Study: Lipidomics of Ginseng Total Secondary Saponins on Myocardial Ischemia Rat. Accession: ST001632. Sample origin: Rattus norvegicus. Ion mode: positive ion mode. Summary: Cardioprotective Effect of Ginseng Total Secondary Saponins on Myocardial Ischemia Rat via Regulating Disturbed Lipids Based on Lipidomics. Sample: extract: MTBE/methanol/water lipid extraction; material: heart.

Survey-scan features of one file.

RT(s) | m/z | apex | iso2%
410 | 816.584 | 1.7e3 | -
414 | 647.233 | 3.1e3 | -
415 | 476.277 | 4.2e3 | -
419 | 518.324 | 9.1e3 | -
420 | 927.661 | 6.5e3 | -
422 | 524.277 | 8.8e3 | -
422 | 696.537 | 4.6e3 | -
424 | 603.293 | 8.9e3 | -
425 | 809.621 | 6.1e3 | -
427 | 702.496 | 8.4e3 | -
431 | 452.277 | 7.4e3 | -
435 | 516.307 | 5.9e3 | -
436 | 482.324 | 5.1e3 | -
436 | 478.352 | 2.2e3 | -
437 | 664.345 | 6.3e3 | -
441 | 698.229 | 7.8e3 | -
443 | 691.252 | 8.2e3 | -
463 | 502.312 | 8.2e3 | -
474 | 572.272 | 7.4e3 | -
476 | 630.192 | 6.0e3 | -
479 | 496.302 | 8.8e3 | -
516 | 793.598 | 5.6e3 | -
520 | 506.324 | 8.9e3 | -
520 | 791.333 | 4.4e3 | -
525 | 440.373 | 6.4e3 | -
530 | 404.236 | 4.8e3 | -
531 | 642.212 | 3.2e3 | -
535 | 513.319 | 8.5e3 | -
536 | 816.585 | 4.4e3 | -
539 | 927.661 | 7.0e3 | -
539 | 793.598 | 4.7e3 | -
541 | 809.621 | 7.6e3 | -
558 | 404.236 | 6.0e3 | -
560 | 454.301 | 4.9e3 | -
561 | 712.195 | 4.7e3 | -
579 | 518.322 | 4.9e3 | -
579 | 705.268 | 4.0e3 | -
581 | 410.378 | 6.4e3 | -
582 | 433.275 | 5.3e3 | -
582 | 422.378 | 3.3e3 | -
